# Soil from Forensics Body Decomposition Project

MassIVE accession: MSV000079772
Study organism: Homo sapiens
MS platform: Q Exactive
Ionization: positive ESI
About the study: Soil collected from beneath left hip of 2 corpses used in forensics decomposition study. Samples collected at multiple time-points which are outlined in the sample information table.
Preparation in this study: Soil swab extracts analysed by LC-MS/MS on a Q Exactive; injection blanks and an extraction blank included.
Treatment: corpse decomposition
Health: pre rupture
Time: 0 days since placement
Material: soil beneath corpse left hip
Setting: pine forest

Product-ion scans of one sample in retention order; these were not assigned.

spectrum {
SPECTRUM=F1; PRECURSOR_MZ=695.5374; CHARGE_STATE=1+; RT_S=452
# M/Z|I(rel)
200.2403|1
311.2987|1
365.2540|1
429.2886|1
677.5281|4
678.5354|3
679.5507|1
695.5416|100
}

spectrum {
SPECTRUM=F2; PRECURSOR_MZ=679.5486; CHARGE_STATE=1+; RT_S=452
# M/Z|I(rel)
678.5366|2
679.5477|100
}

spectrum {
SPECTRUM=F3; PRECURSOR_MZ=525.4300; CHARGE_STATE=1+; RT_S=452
# M/Z|I(rel)
85.1024|4
89.0602|14
133.0877|6
171.0142|14
177.1142|3
271.1288|14
439.3155|8
440.3269|3
507.3449|4
507.4153|95
508.4178|45
509.4038|21
510.3973|7
525.4262|100
}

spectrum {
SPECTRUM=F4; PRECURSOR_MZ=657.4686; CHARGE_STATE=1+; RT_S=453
# M/Z|I(rel)
89.0606|4
133.0873|4
153.0045|4
155.0198|6
171.0137|44
172.0150|5
173.0129|9
200.2392|9
292.8768|3
309.2839|20
407.3049|9
549.2385|3
573.3872|4
657.4708|100
}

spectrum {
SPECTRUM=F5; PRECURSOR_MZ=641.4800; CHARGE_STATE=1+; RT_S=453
# M/Z|I(rel)
153.0040|1
155.0209|2
171.0137|8
172.0165|2
173.0133|2
213.0086|1
214.9890|2
229.0011|4
247.0150|1
267.0928|1
408.3054|1
433.3067|2
601.4827|3
641.4778|100
}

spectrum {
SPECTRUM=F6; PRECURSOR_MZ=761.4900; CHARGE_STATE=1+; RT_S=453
# M/Z|I(rel)
101.0726|1
695.5554|1
761.4836|100
}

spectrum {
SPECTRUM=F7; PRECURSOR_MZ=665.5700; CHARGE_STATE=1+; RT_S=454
# M/Z|I(rel)
153.0031|12
155.0188|21
171.0137|100
172.0134|6
219.1741|3
389.2919|2
391.3053|20
392.3065|4
407.2999|4
643.5872|19
644.5890|4
665.5692|57
}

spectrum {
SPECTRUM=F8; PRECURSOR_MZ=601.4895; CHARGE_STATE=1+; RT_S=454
# M/Z|I(rel)
197.0117|16
198.9910|11
213.0062|29
214.9855|39
215.9859|7
229.0012|100
230.0012|17
232.9962|22
247.0117|31
248.9898|8
267.0898|7
281.1049|10
283.0832|7
601.4851|48
}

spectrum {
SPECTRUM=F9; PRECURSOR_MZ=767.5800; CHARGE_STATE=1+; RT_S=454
# M/Z|I(rel)
101.0724|2
142.9400|1
177.8391|1
180.8620|1
213.0082|1
214.9878|2
229.0049|7
681.5334|12
727.5564|2
748.5386|2
767.5813|100
}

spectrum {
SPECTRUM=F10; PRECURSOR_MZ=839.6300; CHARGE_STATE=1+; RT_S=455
# M/Z|I(rel)
366.1411|1
387.9266|2
509.3536|2
710.2028|1
721.5022|2
839.6362|100
}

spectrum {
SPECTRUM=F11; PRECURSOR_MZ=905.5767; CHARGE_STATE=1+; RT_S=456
# M/Z|I(rel)
80.0627|1
86.0304|1
152.9100|1
242.2865|3
466.4896|1
545.6779|1
671.5651|2
795.6227|2
905.5793|100
}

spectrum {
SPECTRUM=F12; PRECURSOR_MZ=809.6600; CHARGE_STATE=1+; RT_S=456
# M/Z|I(rel)
127.1547|1
229.0044|1
450.6739|1
725.9198|1
747.5325|3
765.5339|1
809.6664|100
}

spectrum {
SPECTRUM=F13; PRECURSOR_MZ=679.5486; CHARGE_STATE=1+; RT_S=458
# M/Z|I(rel)
383.1396|1
439.2023|2
495.2651|5
496.2779|1
551.3281|2
552.3425|1
607.3918|2
663.4520|2
679.5477|100
}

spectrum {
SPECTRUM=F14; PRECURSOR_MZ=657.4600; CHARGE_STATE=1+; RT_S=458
# M/Z|I(rel)
85.1024|7
89.0609|15
133.0874|18
153.0047|8
155.0207|17
171.0137|100
172.0169|21
173.0128|22
200.2401|22
309.2781|40
373.1300|6
407.3075|28
408.3095|19
573.3951|20
}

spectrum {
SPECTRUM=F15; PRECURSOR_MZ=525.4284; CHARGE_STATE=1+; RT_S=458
# M/Z|I(rel)
85.1025|4
89.0602|11
133.0875|5
155.0211|3
171.0138|15
271.1287|13
439.3162|9
440.3252|3
507.3087|3
507.4155|89
508.4181|46
509.4130|18
510.3990|8
525.4258|100
}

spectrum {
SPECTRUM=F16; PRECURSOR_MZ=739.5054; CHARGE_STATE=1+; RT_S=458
# M/Z|I(rel)
171.0161|9
197.0112|11
213.0063|22
214.9854|22
229.0012|58
230.0010|13
232.9961|13
247.0115|17
267.0896|12
281.1052|16
283.0837|11
307.2114|17
433.2979|100
434.2996|38
}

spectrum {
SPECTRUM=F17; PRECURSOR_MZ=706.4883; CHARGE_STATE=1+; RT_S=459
# M/Z|I(rel)
327.0770|11
383.1406|29
384.1444|7
439.2024|54
440.2060|20
495.2652|100
496.2688|41
497.2792|4
551.3276|48
552.3314|19
607.3900|54
608.3931|31
663.4528|38
664.4556|23
}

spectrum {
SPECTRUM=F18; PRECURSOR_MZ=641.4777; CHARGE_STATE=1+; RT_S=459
# M/Z|I(rel)
153.0047|1
155.0205|2
171.0137|11
172.0165|2
173.0131|3
213.0085|1
214.9884|2
229.0051|4
232.9989|1
247.0154|2
408.3066|1
433.3055|3
601.4840|4
641.4776|100
}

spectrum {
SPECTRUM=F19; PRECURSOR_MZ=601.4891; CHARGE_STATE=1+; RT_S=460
# M/Z|I(rel)
197.0114|16
198.9905|10
213.0062|27
214.9855|40
215.9889|8
229.0011|100
230.0013|18
232.9960|25
247.0116|29
248.9944|7
267.0898|9
270.3149|11
281.1051|8
601.4855|55
}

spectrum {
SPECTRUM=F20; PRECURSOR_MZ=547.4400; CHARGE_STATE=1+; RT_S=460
# M/Z|I(rel)
80.9493|9
90.9771|21
200.2369|59
201.2406|32
209.0476|100
210.0488|24
211.0469|7
216.9256|13
242.2878|37
270.3152|62
271.3225|14
293.1413|16
461.3387|10
547.4438|16
}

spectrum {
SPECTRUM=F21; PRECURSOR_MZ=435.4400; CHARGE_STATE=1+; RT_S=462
# M/Z|I(rel)
200.2371|100
201.2404|15
270.3151|16
271.3185|3
}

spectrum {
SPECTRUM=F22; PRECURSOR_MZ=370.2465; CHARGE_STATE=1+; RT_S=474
# M/Z|I(rel)
84.9610|3
91.0578|31
124.0870|100
125.0909|6
167.0541|6
239.0901|4
247.1675|7
268.9825|4
285.0097|22
303.0248|5
311.1237|5
355.0688|14
356.0694|6
}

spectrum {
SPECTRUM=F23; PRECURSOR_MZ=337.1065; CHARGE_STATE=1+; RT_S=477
# M/Z|I(rel)
84.9608|5
244.8886|4
246.8889|4
272.8842|6
282.8442|10
290.8811|5
296.1508|20
299.0655|6
309.8562|4
310.8614|4
314.8229|5
314.8601|11
315.8854|25
337.1055|100
}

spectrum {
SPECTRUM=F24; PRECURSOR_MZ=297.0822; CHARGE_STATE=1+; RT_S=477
# M/Z|I(rel)
84.9603|45
87.0454|41
91.0587|31
232.9278|88
239.0902|32
245.8908|41
246.8846|54
250.9384|76
251.8889|32
251.9293|31
274.8835|30
281.0561|35
283.0298|100
284.0363|30
}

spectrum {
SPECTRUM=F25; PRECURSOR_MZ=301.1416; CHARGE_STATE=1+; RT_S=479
# M/Z|I(rel)
84.9602|66
89.0611|51
195.8977|16
208.8848|17
224.9014|33
236.8798|17
237.9122|70
238.8765|21
251.8853|71
254.8921|50
256.8887|100
257.0868|60
267.9025|17
280.1031|62
}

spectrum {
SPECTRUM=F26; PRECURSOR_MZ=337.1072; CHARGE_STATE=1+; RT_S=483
# M/Z|I(rel)
81.0711|3
84.9606|2
95.0867|2
110.9539|2
244.8901|2
282.8399|2
296.1536|7
297.8792|4
299.0656|2
309.8567|10
314.8770|3
315.8564|3
315.8902|11
337.1059|100
}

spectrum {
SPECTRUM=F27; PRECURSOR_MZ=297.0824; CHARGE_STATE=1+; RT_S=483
# M/Z|I(rel)
84.9606|13
87.0454|22
91.0588|21
232.9280|36
245.8907|18
246.8894|18
250.9417|24
251.8528|10
256.9120|27
267.0030|25
274.8839|17
281.0547|23
283.0295|100
284.0355|28
}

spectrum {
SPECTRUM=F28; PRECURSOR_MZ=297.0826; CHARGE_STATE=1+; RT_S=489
# M/Z|I(rel)
84.9609|18
87.0454|26
91.0586|26
228.9155|15
232.9316|20
245.8893|9
246.8873|15
250.9404|9
256.9108|17
266.9985|36
274.8842|13
281.0558|33
283.0297|100
284.0307|29
}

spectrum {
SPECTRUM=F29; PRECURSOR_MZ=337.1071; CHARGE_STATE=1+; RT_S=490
# M/Z|I(rel)
81.0710|3
83.0866|3
130.0709|2
177.1642|2
195.8311|2
275.8961|4
296.1529|6
299.0643|4
309.8555|5
314.8782|4
315.8905|13
337.1104|100
}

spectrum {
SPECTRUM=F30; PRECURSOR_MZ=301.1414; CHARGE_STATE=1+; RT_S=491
# M/Z|I(rel)
84.9607|29
89.0611|53
95.0863|14
116.9673|22
133.0873|28
237.1326|15
237.9095|33
251.8863|22
254.8507|22
256.8844|21
257.0861|100
278.9003|48
280.1022|97
283.1779|22
}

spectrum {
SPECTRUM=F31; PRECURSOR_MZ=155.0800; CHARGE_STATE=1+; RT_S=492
# M/Z|I(rel)
82.0657|4
90.9481|20
108.9585|4
109.1014|8
113.9638|100
115.9642|7
119.9511|4
126.9555|9
127.0865|10
131.9742|43
133.9499|5
144.9659|6
149.9614|6
155.0813|72
}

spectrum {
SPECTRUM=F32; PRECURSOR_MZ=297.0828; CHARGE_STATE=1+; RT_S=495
# M/Z|I(rel)
84.9607|7
87.0454|20
91.0588|24
200.9208|7
225.0458|12
232.9322|14
246.8851|9
256.9070|21
267.0033|31
274.8824|12
281.0562|33
282.0543|7
283.0300|100
284.0360|30
}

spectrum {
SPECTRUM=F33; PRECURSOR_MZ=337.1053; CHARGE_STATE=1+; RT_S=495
# M/Z|I(rel)
84.9607|3
95.0867|3
97.1022|3
108.8695|2
109.1039|2
160.0174|2
217.9822|2
282.8402|3
299.0654|5
300.0644|2
309.8548|5
309.9260|2
315.8909|12
337.1100|100
}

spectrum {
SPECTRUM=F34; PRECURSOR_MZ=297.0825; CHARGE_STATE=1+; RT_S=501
# M/Z|I(rel)
84.9609|7
87.0453|18
91.0578|22
200.9205|7
225.0462|17
228.9156|12
246.8892|19
256.9121|18
266.9982|31
274.8842|16
274.9193|10
281.0555|33
283.0297|100
284.0306|30
}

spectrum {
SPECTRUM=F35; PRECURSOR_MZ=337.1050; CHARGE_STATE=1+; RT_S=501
# M/Z|I(rel)
83.0868|63
85.0488|60
97.9564|48
107.0862|49
201.1629|46
309.8551|100
315.8891|57
}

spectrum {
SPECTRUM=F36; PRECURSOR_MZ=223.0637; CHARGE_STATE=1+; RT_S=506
# M/Z|I(rel)
93.0703|14
119.0494|28
132.9589|15
135.0444|12
137.9659|16
153.9609|14
155.9746|99
156.9840|30
165.0546|22
174.9933|19
177.9563|68
178.1251|27
200.9722|100
223.0668|53
}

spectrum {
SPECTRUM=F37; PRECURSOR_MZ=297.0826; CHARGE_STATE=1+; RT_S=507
# M/Z|I(rel)
84.9608|7
87.0455|16
91.0580|22
200.9212|6
228.9157|11
245.8892|5
246.8849|8
256.9122|18
266.9987|25
274.8849|6
274.9228|12
281.0507|19
283.0298|100
284.0359|30
}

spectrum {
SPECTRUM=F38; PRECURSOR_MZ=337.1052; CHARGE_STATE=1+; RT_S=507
# M/Z|I(rel)
283.1902|58
289.7094|58
315.8897|100
}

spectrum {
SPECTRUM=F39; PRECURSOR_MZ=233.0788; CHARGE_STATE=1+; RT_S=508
# M/Z|I(rel)
84.9611|57
113.9640|100
117.9993|17
131.9744|51
163.0295|15
176.9409|22
179.1094|17
194.9445|21
204.9364|16
207.0571|26
210.9521|25
211.9324|26
224.9026|26
233.0782|78
}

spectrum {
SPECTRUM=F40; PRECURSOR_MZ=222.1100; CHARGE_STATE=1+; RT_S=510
# M/Z|I(rel)
91.0556|11
119.0494|43
135.0439|13
137.9642|12
153.9610|7
155.9746|58
156.9825|22
163.0387|14
165.0547|9
174.9932|11
177.9563|38
178.1224|42
200.9720|59
222.1122|100
}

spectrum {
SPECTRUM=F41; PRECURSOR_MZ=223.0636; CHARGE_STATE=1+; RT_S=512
# M/Z|I(rel)
93.0713|17
113.9638|13
119.0494|31
137.9658|17
155.9746|100
156.9840|30
165.0547|23
174.9927|16
176.9832|13
177.9563|74
178.1253|26
200.9723|96
201.9763|12
223.0669|59
}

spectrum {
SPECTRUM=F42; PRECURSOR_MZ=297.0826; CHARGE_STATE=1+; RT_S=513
# M/Z|I(rel)
84.9606|9
87.0453|15
91.0579|25
225.0446|8
228.9160|11
245.8899|7
256.9127|16
267.0032|26
274.8848|6
274.9225|17
281.0562|28
282.0546|11
283.0298|100
284.0354|23
}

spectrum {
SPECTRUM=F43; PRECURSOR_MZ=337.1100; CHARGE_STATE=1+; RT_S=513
# M/Z|I(rel)
100.1117|2
110.8877|2
315.8921|5
337.1105|100
}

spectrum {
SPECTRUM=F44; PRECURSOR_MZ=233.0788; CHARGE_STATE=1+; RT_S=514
# M/Z|I(rel)
84.9602|55
99.9884|20
113.9639|100
117.9979|24
131.9743|41
163.0299|20
194.9453|22
204.9367|17
207.0571|39
210.9508|32
212.9550|16
224.9028|20
228.9642|18
233.0817|51
}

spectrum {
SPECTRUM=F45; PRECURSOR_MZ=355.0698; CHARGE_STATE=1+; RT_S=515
# M/Z|I(rel)
90.9782|5
91.0578|100
268.9810|7
285.0097|60
286.0112|9
287.0096|5
303.0259|6
308.9035|12
309.8452|5
314.8811|6
328.8762|4
343.0017|4
345.8620|4
355.0696|51
}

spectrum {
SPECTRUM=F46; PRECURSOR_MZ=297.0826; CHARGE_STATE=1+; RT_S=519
# M/Z|I(rel)
84.9606|6
87.0454|17
91.0588|20
161.0613|6
200.9213|6
218.9318|7
225.0456|7
246.8862|6
256.9124|16
266.9982|26
274.9194|9
281.0560|25
283.0297|100
284.0305|31
}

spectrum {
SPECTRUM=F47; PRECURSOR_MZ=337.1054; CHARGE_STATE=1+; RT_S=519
# M/Z|I(rel)
155.0413|2
172.9946|3
292.0828|3
296.1523|4
296.8665|3
299.0665|3
308.3527|3
309.8592|4
337.1102|100
}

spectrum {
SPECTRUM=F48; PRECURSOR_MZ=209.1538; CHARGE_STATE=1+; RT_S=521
# M/Z|I(rel)
84.9603|13
87.0454|10
105.0349|9
109.1027|10
149.0597|30
151.0388|15
177.0547|15
185.9277|15
186.9651|20
190.9341|13
192.1047|18
200.9185|45
203.9384|53
209.1534|100
}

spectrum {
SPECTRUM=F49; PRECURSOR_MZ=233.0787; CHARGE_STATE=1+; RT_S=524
# M/Z|I(rel)
84.9602|54
88.0229|15
99.9885|26
113.9639|100
117.9991|19
131.9743|47
179.1089|20
194.9448|26
207.0568|40
210.9514|42
211.9303|16
224.9023|26
228.9649|22
233.0782|78
}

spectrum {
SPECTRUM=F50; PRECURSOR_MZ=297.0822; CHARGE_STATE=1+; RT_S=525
# M/Z|I(rel)
84.9606|8
87.0451|14
91.0579|26
225.0455|14
228.9163|17
246.8858|9
256.9114|20
266.9987|28
268.0029|6
274.9214|15
281.0561|26
283.0297|100
284.0309|29
285.0318|7
}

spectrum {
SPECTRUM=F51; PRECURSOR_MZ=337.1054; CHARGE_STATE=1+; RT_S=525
# M/Z|I(rel)
83.0868|3
84.0415|2
235.0281|2
299.0649|3
315.8881|4
337.1103|100
}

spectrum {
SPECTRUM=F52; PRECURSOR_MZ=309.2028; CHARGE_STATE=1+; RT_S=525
# M/Z|I(rel)
84.9609|11
147.0812|29
175.0778|100
179.1093|9
237.1161|9
254.2799|10
265.1845|39
280.9021|10
281.9025|12
}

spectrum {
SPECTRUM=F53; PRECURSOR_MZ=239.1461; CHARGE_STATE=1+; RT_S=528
# M/Z|I(rel)
84.9611|13
89.0601|84
95.0869|10
105.0351|10
133.0859|43
163.0776|11
176.9353|9
193.9499|10
194.9434|100
200.9217|13
216.8943|12
216.9666|9
217.9594|96
218.9320|9
}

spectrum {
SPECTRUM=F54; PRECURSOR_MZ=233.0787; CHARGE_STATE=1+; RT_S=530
# M/Z|I(rel)
84.9603|55
88.0228|22
99.9885|19
113.9639|100
117.9994|19
131.9742|57
163.0303|19
194.9453|22
204.9352|18
207.0573|42
210.9513|36
224.9031|21
228.9644|20
233.0779|72
}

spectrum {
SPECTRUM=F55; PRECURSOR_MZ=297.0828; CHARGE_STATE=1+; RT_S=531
# M/Z|I(rel)
84.9608|6
87.0446|21
91.0588|19
225.0457|10
228.9160|10
246.8869|11
256.9107|12
267.0032|24
274.8840|6
274.9224|14
281.0508|28
283.0299|100
284.0309|25
285.0319|6
}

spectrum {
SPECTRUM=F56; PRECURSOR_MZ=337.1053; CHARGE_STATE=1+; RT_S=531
# M/Z|I(rel)
83.0327|35
120.9663|38
315.8897|100
321.9389|46
}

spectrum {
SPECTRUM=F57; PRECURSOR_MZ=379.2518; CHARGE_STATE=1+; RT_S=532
# M/Z|I(rel)
83.8724|5
127.1508|5
144.1759|6
209.0511|100
210.0510|10
211.0471|11
244.0964|7
293.1469|49
294.1453|14
321.8577|5
379.2505|43
}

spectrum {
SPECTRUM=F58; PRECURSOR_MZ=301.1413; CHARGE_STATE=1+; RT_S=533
# M/Z|I(rel)
81.0711|10
84.9610|11
89.0611|38
116.9672|15
133.0874|20
183.0149|15
194.9454|10
255.0940|11
257.0863|78
263.9844|14
278.9013|21
279.1096|11
280.1019|100
283.1780|17
}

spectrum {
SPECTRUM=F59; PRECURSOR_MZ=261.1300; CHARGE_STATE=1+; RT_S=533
# M/Z|I(rel)
84.9611|51
86.0614|31
102.9714|8
120.0809|100
149.0251|33
215.1203|15
233.1096|10
233.1316|10
237.9083|43
238.9338|87
244.0965|8
255.9207|9
256.8842|13
256.9401|73
}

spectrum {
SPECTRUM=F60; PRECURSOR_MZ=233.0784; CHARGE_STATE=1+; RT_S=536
# M/Z|I(rel)
84.9611|40
99.9882|23
113.9640|100
131.9744|46
163.0298|17
176.9409|16
193.9324|20
194.9443|17
207.0542|50
210.9510|35
211.9318|22
224.9016|22
228.9649|21
233.0820|70
}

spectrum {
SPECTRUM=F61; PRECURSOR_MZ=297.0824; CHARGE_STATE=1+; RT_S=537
# M/Z|I(rel)
87.0455|15
91.0578|17
218.9313|5
225.0458|12
228.9166|6
232.9305|5
256.9113|16
267.0034|21
274.9220|11
281.0558|25
282.0542|10
283.0298|100
284.0302|25
285.0317|6
}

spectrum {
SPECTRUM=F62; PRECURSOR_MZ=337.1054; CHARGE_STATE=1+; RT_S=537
# M/Z|I(rel)
84.9608|24
162.0826|20
296.1559|100
299.0659|31
314.8819|31
315.8873|31
}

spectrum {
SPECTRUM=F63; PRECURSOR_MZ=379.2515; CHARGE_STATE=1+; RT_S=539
# M/Z|I(rel)
209.0480|100
210.0508|19
211.0489|6
244.0979|9
279.7507|4
293.1463|34
294.1471|7
}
